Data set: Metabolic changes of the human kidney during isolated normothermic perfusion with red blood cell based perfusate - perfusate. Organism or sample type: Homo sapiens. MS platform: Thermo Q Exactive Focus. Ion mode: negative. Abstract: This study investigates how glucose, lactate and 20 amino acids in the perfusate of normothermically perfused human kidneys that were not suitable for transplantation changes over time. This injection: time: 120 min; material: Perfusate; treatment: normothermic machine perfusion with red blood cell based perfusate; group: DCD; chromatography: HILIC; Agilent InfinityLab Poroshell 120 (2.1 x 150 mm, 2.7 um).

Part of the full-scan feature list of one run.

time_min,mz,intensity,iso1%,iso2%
12.44,417.869,1.2e5,-,-
12.44,390.063,7.7e4,-,-
12.44,142.245,5.2e4,-,-
12.44,340.990,4.8e4,-,-
12.44,584.887,3.7e4,-,-
12.44,396.911,3.5e4,-,-
12.45,250.145,6.0e4,-,-
12.45,254.897,5.9e4,-,-
12.45,618.827,5.5e4,-,-
12.45,104.035,4.3e4,-,-
12.45,197.014,1.1e5,-,-
12.45,435.845,4.9e4,-,-
12.45,466.954,4.3e4,-,-
12.45,279.067,4.0e4,-,-
12.46,540.925,1.7e5,-,-
12.46,322.000,1.3e5,-,-
12.46,384.950,1.1e5,-,-
12.46,478.841,9.8e4,-,-
12.46,567.006,6.5e4,-,-
12.46,223.110,6.2e4,-,-
12.46,116.035,4.1e4,-,-
12.46,272.063,3.7e4,-,-
12.46,280.985,3.6e4,-,-
12.46,306.902,2.2e5,-,-
12.46,508.964,9.5e4,-,-
12.46,76.979,9.4e4,-,-
12.46,586.867,3.8e4,-,-
12.46,113.993,3.7e4,-,-
12.47,196.864,1.0e5,-,-
12.47,287.397,6.8e4,-,-
12.47,281.249,6.3e4,-,-
12.48,485.003,1.3e5,-,-
12.48,412.991,8.8e4,-,-
12.48,224.096,8.0e4,-,-
12.48,380.876,5.5e4,-,-
12.48,221.104,5.0e4,-,-
12.48,74.033,4.4e4,-,-
12.48,258.964,1.6e5,-,-
12.48,418.871,1.1e5,-,-
12.48,162.978,9.1e4,-,-
12.48,157.087,9.1e4,-,-
12.48,111.020,6.2e4,-,-
12.48,142.065,5.7e4,-,-
12.48,129.005,4.6e4,-,-
12.48,311.086,4.6e4,-,-
12.48,241.217,4.4e4,-,-
12.49,588.009,1.8e5,-,-
12.49,451.889,1.4e5,-,-
12.49,505.932,1.2e5,-,-
12.49,282.957,1.1e5,-,-
12.49,260.976,1.9e5,-,-
12.49,346.929,1.8e5,-,-
12.49,84.991,1.4e5,-,-
12.49,500.875,9.6e4,-,-
12.49,248.057,7.0e4,-,-
12.49,544.883,6.3e4,-,-
12.49,279.066,5.7e4,-,-
12.49,222.934,5.6e4,-,-
12.50,141.052,2.1e5,-,-
12.50,140.981,1.7e5,-,-
12.50,506.006,1.4e5,-,-
12.50,427.857,1.3e5,-,-
12.50,197.012,1.1e5,-,-
12.50,286.908,9.8e4,-,-
12.50,472.067,9.2e4,-,-
12.50,590.967,7.7e4,-,-
12.50,444.901,4.4e4,-,-
12.50,254.371,3.9e4,-,-
12.50,248.997,1.8e5,-,-
12.50,82.003,1.8e5,-,-
12.50,570.894,1.5e5,-,-
12.50,503.882,1.1e5,-,-
12.50,171.027,1.0e5,-,-
12.50,680.956,7.3e4,-,-
12.50,448.950,6.0e4,-,-
12.51,171.139,1.3e5,-,-
12.51,101.024,1.3e5,-,-
12.51,159.103,1.1e5,-,-
12.51,410.887,7.9e4,-,-
12.51,460.830,7.9e4,-,-
12.51,188.059,7.5e4,-,-
12.51,430.099,1.4e5,-,-
12.51,542.833,9.4e4,-,-
12.51,292.011,6.7e4,-,-
12.51,436.927,6.5e4,-,-
12.51,435.909,5.8e4,-,-
12.51,253.217,4.3e4,-,-
12.52,131.071,5.1e4,-,-
12.52,662.874,1.9e5,-,-
12.52,710.937,1.7e5,-,-
12.52,423.928,1.2e5,-,-
12.52,145.970,1.1e5,-,-
12.52,492.890,1.1e5,-,-
12.52,614.985,1.0e5,-,-
12.52,88.040,1.0e5,-,-
12.52,181.072,8.1e4,-,-
12.52,368.911,7.9e4,-,-
12.52,376.875,6.1e4,-,-
12.53,568.915,2.4e5,-,-
12.53,606.953,2.1e5,-,-
12.53,373.010,2.1e5,-,-
12.53,140.981,1.7e5,-,-
12.53,393.918,1.3e5,-,-
12.53,260.998,8.8e4,-,-
12.53,97.027,8.6e4,-,-
12.53,138.020,8.3e4,-,-
12.53,439.107,7.7e4,-,-
12.53,90.028,5.9e4,-,-
12.53,450.914,5.7e4,-,-
12.53,331.000,1.5e5,-,-
12.53,160.935,1.5e5,-,-
12.53,766.857,1.1e5,-,-
12.53,644.908,8.1e4,-,-
12.53,127.996,7.8e4,-,-
12.53,502.885,7.3e4,-,-
12.53,104.035,6.8e4,-,-
12.53,186.077,6.6e4,-,-
12.53,658.975,6.4e4,-,-
12.54,195.906,2.4e5,-,-
12.54,135.971,1.8e5,-,-
12.54,684.856,1.7e5,-,-
12.54,178.928,1.3e5,-,-
12.54,512.854,1.3e5,-,-
12.54,171.986,9.9e4,-,-
12.54,287.977,7.8e4,-,-
12.54,585.885,7.3e4,-,-
12.54,466.935,7.1e4,-,-
12.54,518.972,5.1e4,-,-
12.55,429.106,2.4e5,-,-
12.55,428.022,1.9e5,-,-
12.55,389.031,1.5e5,-,-
12.55,650.916,1.1e5,-,-
12.55,493.994,9.9e4,-,-
12.55,591.024,9.9e4,-,-
12.55,370.078,9.0e4,-,-
12.55,462.880,8.8e4,-,-
12.55,389.005,8.5e4,-,-
12.55,237.036,7.7e4,-,-
12.55,142.245,6.4e4,-,-
12.55,340.989,6.3e4,-,-
12.55,474.942,5.7e4,-,-
12.55,444.927,5.2e4,-,-
12.55,430.850,4.5e4,-,-
12.55,510.106,2.7e5,-,-
12.55,143.991,2.6e5,-,-
12.55,154.947,2.3e5,-,-
12.55,82.003,1.8e5,-,-
12.55,330.989,1.4e5,-,-
12.55,302.928,8.0e4,-,-
12.55,452.081,7.9e4,-,-
12.55,444.901,5.1e4,-,-
12.55,352.925,4.8e4,-,-
12.56,96.976,2.0e5,-,-
12.56,624.835,9.7e4,-,-
12.56,548.912,7.2e4,-,-
12.56,415.964,6.6e4,-,-
12.56,452.065,5.3e4,-,-
12.56,144.024,1.9e5,-,-
12.56,738.997,9.7e4,-,-
12.56,455.014,8.2e4,-,-
12.56,119.069,5.3e4,-,-
12.57,362.924,2.5e5,-,-
12.57,532.983,2.2e5,-,-
12.57,656.995,2.0e5,-,-
12.57,465.933,1.8e5,-,-
12.57,118.927,1.3e5,-,-
12.57,265.017,1.3e5,-,-
12.57,407.948,1.0e5,-,-
12.57,96.977,1.0e5,-,-
12.57,434.919,9.8e4,-,-
12.57,652.896,9.6e4,-,-
12.57,440.898,8.4e4,-,-
12.57,470.033,2.2e5,-,-
12.57,114.934,1.9e5,-,-
12.57,301.927,1.7e5,-,-
12.57,115.040,1.3e5,-,-
12.57,633.034,1.3e5,-,-
12.57,347.020,1.1e5,-,-
12.58,488.891,1.7e5,-,-
12.58,149.072,1.2e5,-,-
12.58,428.932,9.8e4,-,-
12.58,192.911,8.3e4,-,-
12.58,412.992,8.0e4,-,-
12.58,478.975,7.1e4,-,-
12.58,322.000,7.0e4,-,-
12.58,590.967,5.7e4,-,-
12.58,174.895,2.2e5,-,-
12.58,362.898,9.4e4,-,-
12.58,196.865,8.8e4,-,-
12.58,117.056,6.1e4,-,-
12.58,111.000,6.0e4,-,-
12.58,526.904,5.0e4,-,-
12.59,82.003,2.1e5,-,-
12.59,552.035,1.0e5,-,-
12.59,456.966,9.2e4,-,-
12.59,222.931,9.1e4,-,-
12.59,157.005,9.0e4,-,-
12.59,544.883,7.7e4,-,-
12.59,510.025,7.0e4,-,-
12.59,142.245,6.6e4,-,-
